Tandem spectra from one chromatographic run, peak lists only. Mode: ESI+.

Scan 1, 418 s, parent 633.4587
(125.0999, 10)
(143.0269, 10)
(179.1789, 7)
(211.1298, 11)
(226.2139, 8)
(252.1315, 8)
(300.1230, 8)
(337.0981, 19)
(427.2862, 9)
(432.4005, 8)
(437.2378, 9)
(504.0671, 9)
(509.3237, 9)
(585.3914, 15)
(615.4384, 8)
(630.4232, 8)
(630.4949, 22)
(631.2443, 9)
(631.3373, 17)
(631.4122, 31)
(631.8832, 8)
(633.4542, 1000)

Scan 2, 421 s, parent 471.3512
(93.0770, 35)
(117.0751, 39)
(123.1139, 57)
(142.9477, 45)
(174.1004, 37)
(177.1285, 62)
(187.1263, 43)
(191.1804, 43)
(303.2008, 39)
(325.2876, 37)
(367.3033, 37)
(383.3298, 191)
(384.3322, 64)
(415.3325, 56)
(425.3396, 58)
(427.3590, 42)
(437.3343, 53)
(453.3346, 542)
(454.3372, 284)
(469.3248, 86)
(469.3675, 58)
(471.3570, 1000)

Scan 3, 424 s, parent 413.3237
(80.0526, 6)
(95.0477, 6)
(97.0947, 6)
(119.0929, 7)
(121.0572, 6)
(133.0951, 6)
(147.1166, 6)
(149.1328, 6)
(157.0991, 15)
(161.1000, 10)
(163.1184, 7)
(194.1658, 6)
(217.7460, 8)
(219.2083, 9)
(259.2816, 6)
(375.2248, 6)
(394.3507, 6)
(395.3593, 7)
(411.3034, 16)
(411.3630, 126)
(411.6699, 7)
(413.3239, 1000)

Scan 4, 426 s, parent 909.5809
(87.0413, 68)
(232.2162, 54)
(301.1635, 54)
(337.0904, 46)
(355.1201, 45)
(381.2296, 45)
(429.2463, 54)
(450.2978, 63)
(491.3453, 63)
(521.2766, 46)
(539.2883, 54)
(617.8011, 56)
(853.6384, 51)
(863.5620, 49)
(863.5950, 46)
(864.5680, 82)
(905.5103, 68)
(905.6517, 49)
(906.6627, 51)
(907.5136, 56)
(907.5928, 62)
(909.5776, 1000)

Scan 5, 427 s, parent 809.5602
(189.1132, 16)
(202.1465, 17)
(211.0942, 32)
(212.0931, 22)
(292.2278, 17)
(337.0996, 64)
(343.0989, 22)
(347.1583, 15)
(365.1322, 26)
(381.1902, 17)
(435.1378, 16)
(447.3564, 16)
(450.3145, 17)
(479.3563, 20)
(483.3424, 37)
(483.3787, 18)
(485.3405, 15)
(491.3350, 53)
(493.3226, 15)
(805.6230, 25)
(806.5919, 35)
(809.5615, 1000)

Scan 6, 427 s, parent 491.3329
(117.0167, 87)
(135.1179, 93)
(148.1190, 90)
(162.9053, 82)
(211.0933, 889)
(211.1302, 90)
(212.0958, 96)
(241.1887, 99)
(349.2570, 128)
(371.1351, 85)
(393.3456, 96)
(439.2120, 82)
(449.3018, 321)
(450.3109, 192)
(454.1619, 79)
(471.3367, 87)
(475.3480, 108)
(488.3448, 93)
(488.3690, 105)
(489.2988, 128)
(489.3506, 216)
(491.3314, 1000)

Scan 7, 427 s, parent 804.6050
(89.0566, 370)
(111.1149, 155)
(133.0841, 635)
(133.1018, 249)
(154.0961, 166)
(166.0909, 166)
(211.0860, 282)
(234.9702, 188)
(273.2561, 188)
(294.2213, 177)
(337.1132, 514)
(439.3893, 199)
(449.3184, 166)
(491.3344, 227)
(493.3568, 177)
(495.2473, 210)
(495.3454, 204)
(601.4191, 182)
(770.5158, 193)
(788.5616, 160)
(801.5338, 171)
(804.5976, 1000)

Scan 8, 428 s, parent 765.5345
(89.0538, 18)
(95.0466, 15)
(217.9854, 17)
(337.1068, 54)
(367.1615, 21)
(370.2408, 13)
(376.9605, 14)
(377.0651, 12)
(426.2178, 13)
(448.2932, 12)
(448.3181, 15)
(449.3034, 352)
(450.2473, 12)
(450.3040, 101)
(451.3114, 13)
(468.3159, 13)
(473.8311, 13)
(761.5697, 30)
(762.4383, 14)
(762.5032, 27)
(763.5024, 31)
(765.5355, 1000)

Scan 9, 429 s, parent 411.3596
(81.0687, 64)
(108.0813, 36)
(135.1147, 59)
(145.1043, 42)
(159.1221, 75)
(161.1275, 42)
(162.1328, 53)
(175.1096, 44)
(197.1332, 54)
(199.1452, 57)
(227.1261, 130)
(271.1634, 40)
(316.9373, 42)
(389.2097, 51)
(393.2221, 39)
(393.3427, 62)
(393.3855, 63)
(394.3487, 62)
(395.2971, 53)
(409.2807, 71)
(409.3120, 40)
(411.3646, 1000)

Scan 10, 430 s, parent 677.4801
(101.0713, 8)
(177.1134, 9)
(188.1547, 9)
(193.1156, 9)
(337.1039, 202)
(338.1068, 37)
(340.3346, 8)
(365.1337, 241)
(366.1447, 39)
(367.1400, 10)
(477.3107, 8)
(538.3590, 9)
(589.4460, 8)
(659.4894, 8)
(663.4386, 8)
(674.3460, 10)
(674.4102, 9)
(674.4648, 12)
(674.5159, 9)
(675.2785, 10)
(675.4451, 26)
(677.4807, 1000)

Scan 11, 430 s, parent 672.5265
(80.9466, 124)
(89.0580, 464)
(117.0897, 245)
(143.0816, 97)
(177.1109, 182)
(255.2152, 136)
(283.1750, 197)
(337.0982, 118)
(353.1464, 118)
(399.2652, 115)
(411.3733, 176)
(459.2717, 188)
(465.7643, 103)
(635.7952, 109)
(652.8911, 91)
(653.4842, 100)
(655.4857, 249)
(656.5117, 230)
(668.9152, 94)
(669.4536, 288)
(669.6329, 136)
(672.5233, 1000)

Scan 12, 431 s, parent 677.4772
(102.8944, 22)
(171.1020, 19)
(227.8141, 18)
(289.2630, 19)
(337.1065, 378)
(338.1047, 41)
(365.1362, 567)
(366.1362, 119)
(368.2400, 18)
(413.3710, 20)
(451.3175, 17)
(575.3795, 24)
(674.4745, 49)
(675.4025, 19)
(677.4841, 1000)

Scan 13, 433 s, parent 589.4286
(127.0382, 12)
(393.3496, 16)
(411.2565, 11)
(411.3620, 341)
(412.3639, 59)
(429.3711, 15)
(571.4344, 13)
(586.4799, 17)
(589.4295, 1000)

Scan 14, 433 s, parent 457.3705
(121.0999, 82)
(135.0809, 44)
(135.1145, 48)
(145.0986, 42)
(149.1312, 52)
(159.1143, 40)
(161.1324, 43)
(173.0934, 37)
(175.1463, 45)
(187.1455, 49)
(189.1599, 84)
(193.1593, 51)
(225.1593, 37)
(283.2040, 58)
(419.3290, 43)
(421.3452, 505)
(422.3484, 110)
(423.3527, 68)
(437.3412, 89)
(439.3590, 431)
(440.3556, 94)
(455.3512, 1000)

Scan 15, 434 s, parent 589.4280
(209.1193, 13)
(234.2732, 19)
(279.2485, 14)
(287.2009, 15)
(300.7536, 13)
(311.2205, 14)
(348.6995, 13)
(393.3607, 27)
(394.3535, 13)
(411.2745, 15)
(411.3647, 269)
(412.3218, 18)
(412.3621, 105)
(417.2844, 13)
(429.3712, 30)
(430.3814, 19)
(465.2482, 19)
(519.2495, 15)
(586.2508, 32)
(587.3002, 13)
(587.3986, 23)
(589.4274, 1000)

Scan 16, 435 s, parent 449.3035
(93.0674, 113)
(139.0741, 110)
(143.0684, 158)
(149.1367, 127)
(159.0998, 130)
(171.1200, 147)
(187.1493, 116)
(189.1626, 127)
(239.1526, 223)
(307.2417, 127)
(410.3167, 120)
(411.3645, 346)
(419.3790, 116)
(429.3415, 134)
(429.3670, 192)
(430.3432, 123)
(435.3561, 216)
(446.3338, 140)
(446.3587, 120)
(447.2996, 168)
(447.3817, 209)
(449.3061, 1000)

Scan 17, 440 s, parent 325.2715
(81.0696, 40)
(119.0831, 62)
(121.0989, 49)
(123.0805, 51)
(135.1086, 42)
(138.0632, 42)
(153.1262, 69)
(177.1631, 85)
(193.0139, 65)
(213.1915, 47)
(221.0596, 49)
(233.2269, 49)
(240.2228, 53)
(261.9029, 42)
(265.0000, 47)
(285.2793, 47)
(286.3188, 45)
(286.9790, 67)
(310.2048, 65)
(323.2785, 45)
(323.3506, 42)
(325.2702, 1000)

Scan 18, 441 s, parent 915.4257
(247.9341, 44)
(259.0339, 53)
(315.0921, 81)
(499.2446, 37)
(545.2507, 35)
(565.9620, 34)
(601.3115, 1000)
(602.3166, 310)
(603.3212, 55)
(677.9766, 54)
(789.9833, 77)

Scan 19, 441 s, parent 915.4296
(179.0652, 36)
(259.0319, 78)
(315.0964, 97)
(527.2403, 39)
(601.3115, 1000)
(602.3154, 320)
(603.3146, 65)
(677.9740, 65)
(789.9812, 59)

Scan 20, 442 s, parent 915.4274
(179.0645, 53)
(247.9314, 36)
(259.0327, 39)
(315.0980, 102)
(527.2280, 30)
(565.9574, 35)
(601.2272, 37)
(601.3105, 1000)
(602.3174, 310)
(603.3176, 52)
(677.9756, 36)
(789.9932, 69)

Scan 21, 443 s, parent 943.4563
(315.0944, 193)
(471.1880, 40)
(474.3263, 31)
(485.3585, 43)
(545.2462, 49)
(601.3116, 1000)
(602.3160, 250)
(603.3214, 109)
(631.4204, 38)
(939.6440, 37)
(941.6144, 34)

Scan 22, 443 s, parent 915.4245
(179.0676, 68)
(246.9229, 46)
(247.9304, 85)
(248.9166, 49)
(250.9115, 67)
(259.0363, 68)
(315.0909, 70)
(319.9341, 68)
(321.9279, 75)
(341.9334, 102)
(451.9487, 46)
(453.9440, 43)
(527.2385, 85)
(565.9612, 118)
(601.3114, 1000)
(602.3129, 325)
(603.3283, 71)
(657.9766, 51)
(675.9837, 67)
(677.9784, 182)
(789.9907, 273)
(911.6244, 89)

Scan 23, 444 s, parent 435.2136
(88.0214, 63)
(97.0992, 63)
(99.1159, 57)
(123.1146, 49)
(133.0864, 86)
(161.0659, 67)
(166.1644, 55)
(186.2164, 47)
(190.1237, 49)
(195.1220, 77)
(203.1387, 49)
(231.9496, 59)
(237.1120, 53)
(284.0096, 49)
(293.2095, 59)
(328.3043, 65)
(373.2433, 49)
(375.3277, 65)
(419.3391, 92)
(432.3058, 63)
(432.3347, 53)
(435.2172, 1000)

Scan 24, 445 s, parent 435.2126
(83.0838, 99)
(87.0314, 122)
(87.0449, 83)
(149.0177, 112)
(152.0628, 89)
(182.1931, 102)
(187.1138, 83)
(215.1094, 109)
(217.1258, 116)
(253.1675, 96)
(265.0866, 119)
(289.1486, 83)
(322.8839, 89)
(367.3263, 89)
(369.3173, 86)
(415.3429, 86)
(419.3542, 89)
(424.7744, 96)
(426.2015, 102)
(433.1840, 96)
(433.6805, 89)
(435.2141, 1000)

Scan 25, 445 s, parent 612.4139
(119.0655, 67)
(121.1032, 57)
(127.0904, 69)
(191.1772, 64)
(227.1859, 59)
(233.1713, 117)
(244.1634, 74)
(269.2127, 57)
(293.1815, 60)
(297.9391, 59)
(394.3559, 74)
(411.3566, 83)
(459.0040, 69)
(467.3542, 69)
(476.3526, 57)
(593.4748, 65)
(609.1298, 65)
(609.3110, 91)
(609.3492, 69)
(609.4268, 157)
(610.4238, 147)
(612.4138, 1000)

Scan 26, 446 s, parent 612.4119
(87.0424, 62)
(149.0560, 59)
(167.1064, 48)
(172.1050, 47)
(175.1352, 68)
(189.1145, 77)
(205.1044, 54)
(215.1446, 46)
(231.0349, 46)
(264.2658, 62)
(279.2365, 51)
(283.2664, 57)
(285.1483, 50)
(291.2262, 52)
(302.7092, 47)
(317.1762, 73)
(365.1273, 51)
(602.4277, 50)
(609.3982, 79)
(610.4129, 94)
(610.4637, 64)
(612.4162, 1000)

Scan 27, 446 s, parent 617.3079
(89.0576, 78)
(97.1016, 80)
(179.0655, 106)
(201.0788, 76)
(219.1841, 74)
(259.0334, 156)
(269.1385, 283)
(305.1616, 80)
(315.0982, 294)
(316.1119, 117)
(347.2168, 90)
(371.6988, 83)
(427.3629, 133)
(535.4182, 78)
(561.2335, 115)
(567.0520, 80)
(613.4168, 117)
(613.9016, 136)
(614.4235, 372)
(615.3797, 113)
(615.4265, 191)
(617.3076, 1000)

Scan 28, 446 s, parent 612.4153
(108.0864, 33)
(117.0900, 73)
(124.0899, 35)
(167.0716, 70)
(169.1160, 30)
(175.1376, 50)
(179.1396, 35)
(180.9917, 35)
(186.1275, 44)
(193.0810, 32)
(195.0458, 32)
(197.1589, 30)
(273.1855, 44)
(389.2505, 60)
(393.3774, 37)
(414.7261, 58)
(425.3289, 40)
(440.3946, 36)
(595.3304, 56)
(609.3751, 35)
(610.4677, 36)
(612.4158, 1000)

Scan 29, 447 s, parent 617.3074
(150.1045, 60)
(157.1040, 70)
(158.1052, 80)
(179.0578, 66)
(182.0940, 62)
(196.0632, 62)
(237.1940, 62)
(259.0285, 111)
(269.1339, 84)
(315.0940, 164)
(331.0897, 154)
(441.2886, 76)
(467.1974, 70)
(515.2480, 70)
(515.3265, 74)
(613.4261, 140)
(613.9248, 72)
(614.4296, 343)
(614.4815, 113)
(615.1321, 66)
(615.4377, 168)
(617.3093, 1000)

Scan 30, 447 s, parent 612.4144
(81.0310, 64)
(117.0923, 79)
(123.1185, 44)
(157.0958, 44)
(167.0669, 33)
(175.1300, 44)
(186.1255, 44)
(233.1531, 43)
(302.2094, 77)
(302.6983, 53)
(309.2533, 34)
(447.2880, 35)
(499.3814, 42)
(595.3210, 37)
(596.3401, 36)
(601.4115, 67)
(603.8415, 34)
(609.4073, 64)
(609.5168, 38)
(609.9401, 57)
(610.4279, 65)
(612.4180, 1000)

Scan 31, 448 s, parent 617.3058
(121.1038, 110)
(147.0740, 61)
(147.1126, 55)
(168.0723, 64)
(177.0273, 52)
(177.1564, 52)
(245.0527, 55)
(269.1284, 101)
(283.2610, 60)
(315.0957, 182)
(320.1981, 55)
(389.1869, 55)
(393.9833, 60)
(418.1252, 50)
(481.3571, 72)
(538.0304, 76)
(543.2347, 52)
(613.9184, 57)
(614.4345, 157)
(615.3857, 77)
(615.4423, 124)
(617.3040, 1000)

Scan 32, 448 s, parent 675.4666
(117.0946, 43)
(213.1112, 43)
(259.2498, 40)
(283.2622, 50)
(284.1128, 46)
(329.1788, 58)
(337.1066, 476)
(338.1100, 80)
(350.2403, 40)
(364.9202, 73)
(365.1401, 606)
(366.0688, 50)
(366.1412, 70)
(502.7819, 49)
(637.3976, 43)
(653.0092, 47)
(672.4501, 61)
(672.4993, 80)
(673.4252, 90)
(673.4709, 62)
(673.5095, 124)
(675.4703, 1000)

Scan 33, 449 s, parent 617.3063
(167.0655, 86)
(179.0719, 100)
(259.0297, 92)
(269.1315, 228)
(315.0989, 130)
(316.0929, 67)
(317.1739, 80)
(337.1036, 66)
(365.1439, 71)
(397.3482, 93)
(427.3561, 67)
(489.1846, 61)
(521.3154, 67)
(544.2484, 64)
(561.2302, 121)
(562.2357, 61)
(613.4113, 64)
(613.9167, 64)
(614.4385, 242)
(615.4325, 275)
(615.5838, 95)
(617.3048, 1000)

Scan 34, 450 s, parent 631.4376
(101.0778, 66)
(193.0130, 37)
(195.1005, 33)
(217.0303, 35)
(248.0532, 34)
(268.8362, 47)
(269.0782, 35)
(335.2128, 35)
(343.2671, 34)
(353.1569, 33)
(393.7170, 42)
(441.3334, 40)
(451.3488, 36)
(526.3066, 41)
(594.4933, 37)
(595.4090, 34)
(612.4956, 41)
(628.4066, 100)
(628.4866, 51)
(629.3388, 41)
(629.4432, 173)
(631.4381, 1000)

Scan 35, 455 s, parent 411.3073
(84.0876, 19)
(109.1013, 20)
(133.0984, 15)
(141.1543, 15)
(147.1161, 15)
(149.0614, 22)
(159.1103, 16)
(183.1193, 16)
(189.1650, 16)
(191.1037, 16)
(221.1165, 15)
(233.2224, 16)
(270.1678, 19)
(282.1259, 26)
(349.2901, 19)
(391.3298, 18)
(394.3751, 18)
(396.3264, 19)
(408.3059, 17)
(409.2222, 19)
(409.3439, 21)
(411.3079, 1000)

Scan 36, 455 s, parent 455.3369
(109.1001, 51)
(119.0831, 45)
(121.0996, 43)
(135.1196, 65)
(149.1332, 56)
(174.1200, 40)
(183.1034, 75)
(227.1791, 48)
(231.2106, 44)
(246.7718, 41)
(255.2144, 53)
(269.1029, 39)
(297.1798, 41)
(323.2784, 66)
(381.3093, 51)
(395.3213, 39)
(413.3400, 49)
(435.3248, 48)
(437.3273, 97)
(438.3423, 83)
(453.3414, 100)
(455.3382, 1000)

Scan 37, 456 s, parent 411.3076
(83.0839, 17)
(99.1199, 20)
(100.9296, 16)
(113.0956, 32)
(149.0545, 21)
(157.1001, 31)
(173.0962, 16)
(175.0315, 17)
(191.1096, 31)
(200.0554, 20)
(225.1637, 17)
(232.2139, 30)
(255.2152, 19)
(258.0786, 17)
(263.1768, 18)
(290.1861, 16)
(297.2492, 16)
(303.2768, 17)
(343.3094, 18)
(393.2887, 16)
(409.2831, 26)
(411.3098, 1000)

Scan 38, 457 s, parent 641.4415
(118.0881, 78)
(175.1444, 132)
(244.1604, 63)
(253.1700, 61)
(279.1194, 68)
(302.2169, 106)
(305.1578, 75)
(325.2013, 224)
(331.2338, 64)
(337.0995, 205)
(338.1075, 87)
(361.2639, 115)
(451.3282, 73)
(473.8270, 70)
(593.6514, 63)
(601.4288, 61)
(625.4730, 83)
(630.4356, 66)
(638.3755, 73)
(639.4218, 99)
(639.4557, 104)
(641.4369, 1000)

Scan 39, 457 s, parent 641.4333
(117.0905, 61)
(141.0923, 36)
(156.1195, 34)
(157.0993, 36)
(175.1353, 47)
(199.1102, 37)
(215.1441, 32)
(229.1837, 39)
(244.1648, 86)
(273.1880, 72)
(311.2997, 34)
(325.2002, 100)
(326.1992, 39)
(337.1004, 62)
(365.1331, 40)
(453.3215, 36)
(607.5544, 33)
(638.5199, 70)
(638.9661, 40)
(639.4222, 102)
(639.4518, 127)
(641.4360, 1000)

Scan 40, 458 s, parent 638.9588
(117.0874, 422)
(143.0781, 211)
(147.0407, 252)
(148.1198, 306)
(151.1111, 231)
(164.9223, 197)
(175.1305, 612)
(185.1318, 224)
(189.1073, 320)
(203.1777, 381)
(281.1874, 306)
(325.1472, 306)
(325.1955, 605)
(337.0992, 252)
(365.3462, 333)
(624.3972, 211)
(630.4377, 415)
(635.4759, 1000)
(636.4529, 252)
(636.5062, 292)
(637.4317, 245)
(638.9631, 469)

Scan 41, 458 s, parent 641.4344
(99.0728, 50)
(117.0880, 47)
(159.1161, 31)
(171.0182, 34)
(175.1286, 61)
(186.1268, 114)
(215.1461, 81)
(251.1599, 30)
(259.1758, 32)
(283.2548, 34)
(284.2739, 38)
(309.1935, 43)
(325.2010, 36)
(337.0994, 84)
(529.3611, 42)
(634.5247, 30)
(638.4648, 31)
(639.1882, 30)
(639.3487, 30)
(639.4548, 118)
(639.8116, 32)
(641.4382, 1000)

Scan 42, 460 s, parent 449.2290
(81.0658, 109)
(84.0530, 53)
(133.1034, 63)
(138.0480, 63)
(164.9283, 114)
(166.1304, 51)
(203.1448, 61)
(225.1594, 51)
(229.1519, 85)
(245.1873, 55)
(251.1834, 58)
(314.7144, 70)
(365.3369, 72)
(369.0445, 56)
(393.3442, 90)
(411.3579, 133)
(429.3762, 73)
(435.3206, 53)
(446.3322, 70)
(447.3065, 189)
(447.3465, 186)
(449.2303, 1000)

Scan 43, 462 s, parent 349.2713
(99.0788, 70)
(111.1106, 47)
(141.1655, 51)
(189.0684, 38)
(198.1475, 38)
(235.0596, 34)
(263.1614, 38)
(274.1744, 58)
(277.2118, 34)
(292.1499, 58)
(293.1397, 33)
(294.1398, 51)
(306.2458, 56)
(347.2489, 58)
(349.2708, 1000)

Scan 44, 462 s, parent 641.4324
(81.0282, 76)
(117.0903, 105)
(153.0854, 75)
(195.0687, 56)
(227.1061, 56)
(244.1669, 59)
(265.1582, 52)
(273.1493, 62)
(291.2142, 56)
(302.1604, 58)
(313.1966, 78)
(325.2005, 79)
(337.1038, 61)
(338.1059, 51)
(357.2801, 75)
(505.3385, 72)
(630.4450, 144)
(638.4146, 63)
(638.5112, 110)
(639.1629, 65)
(639.4366, 144)
(641.4358, 1000)

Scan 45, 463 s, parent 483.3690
(81.0682, 73)
(95.0835, 38)
(97.1022, 96)
(123.0749, 58)
(135.0893, 46)
(162.1383, 41)
(183.1118, 33)
(193.0882, 35)
(227.0941, 33)
(227.1278, 64)
(294.9536, 34)
(296.1964, 46)
(327.2867, 35)
(328.3280, 39)
(420.3304, 37)
(465.3543, 35)
(466.3401, 39)
(480.3170, 53)
(480.5472, 88)
(481.2495, 50)
(481.3586, 378)
(483.3668, 1000)

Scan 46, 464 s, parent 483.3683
(87.0418, 95)
(107.0448, 73)
(114.0968, 60)
(125.0942, 157)
(134.1025, 58)
(147.1179, 56)
(171.0979, 71)
(189.1130, 109)
(221.1500, 54)
(243.0707, 60)
(339.2335, 56)
(399.2275, 54)
(422.3041, 58)
(427.3542, 75)
(442.3484, 63)
(445.3101, 83)
(445.3625, 95)
(481.2617, 75)
(481.3477, 353)
(481.3912, 139)
(481.5463, 60)
(483.3699, 1000)

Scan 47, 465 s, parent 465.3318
(97.0993, 113)
(107.0837, 101)
(110.0572, 101)
(151.0772, 113)
(155.0998, 214)
(171.0997, 171)
(185.1317, 132)
(215.1801, 109)
(225.0420, 152)
(267.1423, 109)
(307.1672, 148)
(350.3190, 113)
(375.2130, 136)
(380.3516, 117)
(403.3666, 156)
(410.3260, 121)
(411.2616, 136)
(416.3635, 156)
(446.3610, 128)
(447.4176, 140)
(463.3189, 634)
(465.3380, 1000)

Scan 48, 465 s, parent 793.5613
(138.0957, 59)
(184.0719, 121)
(261.1494, 58)
(337.1056, 74)
(341.1981, 61)
(365.1359, 123)
(437.2522, 59)
(447.2851, 71)
(449.2303, 93)
(455.4344, 69)
(476.3382, 63)
(477.3344, 69)
(481.3196, 91)
(627.4838, 56)
(764.7615, 67)
(789.4993, 78)
(789.5465, 59)
(789.5831, 95)
(789.6443, 63)
(790.5533, 61)
(791.5709, 97)
(793.5672, 1000)

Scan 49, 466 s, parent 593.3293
(173.1239, 66)
(192.9986, 44)
(214.1449, 48)
(223.1337, 54)
(261.0930, 58)
(279.2234, 44)
(297.2543, 67)
(299.2617, 98)
(310.3092, 128)
(313.0035, 41)
(391.2012, 55)
(411.3698, 67)
(427.4198, 45)
(481.2052, 85)
(537.2681, 186)
(552.4838, 52)
(554.3036, 42)
(573.3990, 49)
(590.4235, 48)
(591.3350, 123)
(591.4185, 99)
(593.3297, 1000)

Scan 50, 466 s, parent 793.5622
(133.0793, 78)
(134.0866, 84)
(184.0761, 95)
(215.1896, 82)
(273.2575, 63)
(287.1506, 70)
(326.2289, 97)
(333.0753, 65)
(336.1998, 68)
(337.1015, 217)
(365.1361, 200)
(423.3674, 68)
(449.2279, 101)
(449.3169, 95)
(481.1345, 65)
(555.3032, 63)
(612.4119, 65)
(789.5561, 188)
(790.5110, 99)
(790.5644, 116)
(791.5344, 215)
(793.5624, 1000)

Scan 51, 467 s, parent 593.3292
(81.0663, 87)
(87.0422, 103)
(123.1154, 76)
(141.1249, 81)
(161.1377, 76)
(165.1285, 64)
(207.1303, 62)
(213.0626, 80)
(252.2507, 64)
(283.1508, 78)
(291.1870, 66)
(310.3079, 262)
(338.3622, 68)
(411.3595, 78)
(413.3792, 68)
(463.2048, 167)
(537.2562, 87)
(537.2861, 131)
(590.4180, 83)
(591.3272, 221)
(591.4114, 169)
(593.3277, 1000)

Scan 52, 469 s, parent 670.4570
(81.0325, 97)
(115.0755, 40)
(117.0886, 81)
(215.1455, 51)
(244.1734, 39)
(265.1715, 40)
(311.2963, 65)
(325.1991, 61)
(337.1079, 73)
(355.2962, 58)
(360.7415, 40)
(365.1311, 78)
(457.3288, 41)
(473.7897, 40)
(659.4981, 72)
(667.4496, 83)
(667.5139, 198)
(667.9813, 105)
(668.3402, 61)
(668.4651, 172)
(668.5156, 108)
(670.4556, 1000)

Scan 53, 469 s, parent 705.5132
(117.0969, 59)
(126.0771, 48)
(155.0424, 44)
(163.1110, 41)
(166.1302, 41)
(175.1296, 78)
(191.1797, 41)
(195.1661, 51)
(268.1739, 49)
(281.1308, 44)
(337.1039, 48)
(356.0685, 51)
(365.0413, 58)
(365.1347, 559)
(366.1405, 62)
(616.7444, 52)
(649.3257, 66)
(658.4761, 49)
(702.5157, 103)
(703.4308, 78)
(703.5104, 68)
(705.5134, 1000)

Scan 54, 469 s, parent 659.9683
(89.0557, 216)
(99.0779, 216)
(101.0937, 220)
(115.0808, 195)
(117.0895, 1000)
(134.0948, 161)
(142.9490, 242)
(157.1021, 233)
(186.1233, 220)
(215.1408, 199)
(216.1518, 233)
(233.1765, 415)
(234.1822, 165)
(273.1903, 174)
(293.1014, 195)
(313.1912, 191)
(429.2852, 233)
(520.2792, 169)
(639.5099, 220)
(656.5362, 275)
(657.4485, 475)
(658.4321, 186)

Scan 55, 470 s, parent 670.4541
(81.0330, 32)
(101.0942, 25)
(117.0882, 85)
(175.1318, 42)
(176.1387, 22)
(186.1239, 48)
(199.1426, 27)
(201.0063, 29)
(233.1675, 34)
(244.1647, 35)
(273.1585, 45)
(302.2073, 43)
(360.2575, 28)
(505.3506, 32)
(649.4675, 25)
(666.8950, 23)
(667.3977, 31)
(667.5153, 121)
(667.9096, 30)
(667.9803, 28)
(668.5145, 76)
(670.4579, 1000)

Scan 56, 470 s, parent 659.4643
(87.0341, 198)
(89.0565, 190)
(117.0905, 1000)
(157.0886, 179)
(175.1365, 251)
(186.0925, 156)
(186.1248, 437)
(215.1440, 335)
(233.1705, 456)
(244.1694, 224)
(273.1917, 217)
(291.2203, 171)
(320.2480, 167)
(337.1024, 194)
(427.3590, 167)
(505.3295, 331)
(621.4219, 163)
(639.4971, 300)
(656.5299, 574)
(657.3503, 198)
(657.4562, 338)
(657.5131, 449)

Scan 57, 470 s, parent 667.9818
(101.0735, 240)
(117.0905, 1000)
(175.1310, 360)
(176.1284, 400)
(186.1232, 340)
(190.1202, 287)
(245.1761, 233)
(273.1880, 233)
(333.2704, 253)
(365.1320, 340)
(389.2505, 413)
(505.3415, 233)
(617.4785, 253)
(631.4926, 233)
(659.4682, 893)
(664.4258, 406)
(664.4707, 340)
(665.3749, 300)
(665.4340, 333)
(665.4866, 860)
(666.4507, 300)
(667.9803, 953)

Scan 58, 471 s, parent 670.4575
(117.0872, 93)
(175.1277, 29)
(186.1255, 89)
(215.1433, 46)
(233.1770, 43)
(244.1687, 87)
(255.1640, 28)
(273.2037, 23)
(302.2088, 28)
(331.2329, 23)
(365.1333, 25)
(371.2371, 40)
(447.2866, 23)
(563.3582, 31)
(621.4224, 47)
(659.4442, 25)
(667.3683, 26)
(667.4673, 47)
(667.5112, 95)
(668.4020, 37)
(668.5042, 98)
(670.4547, 1000)

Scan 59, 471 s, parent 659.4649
(81.0294, 158)
(89.0579, 117)
(101.0970, 104)
(115.0743, 130)
(115.9319, 109)
(117.0907, 1000)
(175.1289, 190)
(176.1344, 112)
(186.1254, 340)
(215.1458, 496)
(233.1703, 244)
(244.1646, 442)
(273.1849, 151)
(302.7078, 125)
(313.2027, 195)
(447.2921, 169)
(516.0705, 104)
(563.3732, 120)
(656.5291, 161)
(657.4053, 127)
(657.4822, 392)
(659.4603, 205)

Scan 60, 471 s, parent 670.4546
(87.0426, 28)
(111.1148, 20)
(117.0888, 62)
(157.1209, 25)
(175.1324, 48)
(186.1377, 31)
(215.1477, 48)
(233.1767, 28)
(244.1623, 58)
(273.1819, 44)
(286.1890, 28)
(422.2679, 25)
(429.2890, 22)
(437.3394, 24)
(483.3551, 22)
(512.9581, 21)
(621.4294, 27)
(655.2800, 22)
(667.5093, 112)
(667.9856, 71)
(668.4766, 91)
(670.4557, 1000)

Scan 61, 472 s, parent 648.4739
(87.0315, 32)
(99.0793, 42)
(108.0834, 87)
(117.0900, 104)
(137.1043, 44)
(157.1210, 35)
(175.1308, 179)
(204.1484, 55)
(233.1735, 65)
(260.9847, 31)
(262.1955, 42)
(291.2159, 68)
(292.2166, 30)
(321.2427, 32)
(337.1046, 1000)
(338.1049, 200)
(339.1095, 31)
(411.3545, 38)
(541.3945, 41)
(577.3146, 33)
(646.4485, 34)
(648.4694, 65)

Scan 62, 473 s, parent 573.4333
(87.0437, 35)
(139.0364, 51)
(165.0230, 46)
(170.9783, 33)
(183.0256, 68)
(193.0121, 30)
(200.1246, 44)
(239.0173, 52)
(257.0290, 228)
(258.0282, 71)
(313.0919, 62)
(316.8033, 30)
(369.1511, 42)
(419.2535, 31)
(434.7026, 34)
(443.2249, 108)
(444.2227, 48)
(485.2904, 40)
(499.2914, 92)
(570.4451, 70)
(571.4128, 37)
(573.4303, 1000)

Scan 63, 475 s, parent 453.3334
(81.0691, 54)
(83.0884, 66)
(107.0853, 64)
(110.1034, 34)
(119.0699, 39)
(121.1029, 79)
(127.0718, 34)
(147.1202, 38)
(163.1449, 58)
(171.9979, 39)
(187.1502, 39)
(189.1258, 40)
(205.1956, 100)
(225.1323, 45)
(294.9805, 40)
(345.1571, 47)
(415.3508, 35)
(420.2914, 34)
(427.3563, 90)
(437.3476, 51)
(451.3554, 61)
(453.3302, 1000)

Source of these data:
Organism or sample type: Homo sapiens
Instrument: maXis
Study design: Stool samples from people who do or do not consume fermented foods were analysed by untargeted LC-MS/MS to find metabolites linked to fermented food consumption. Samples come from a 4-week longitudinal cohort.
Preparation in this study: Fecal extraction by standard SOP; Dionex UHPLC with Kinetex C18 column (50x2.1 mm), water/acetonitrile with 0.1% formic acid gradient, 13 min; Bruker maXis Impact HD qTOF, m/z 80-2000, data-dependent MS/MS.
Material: feces
Title: Danone fermentation study
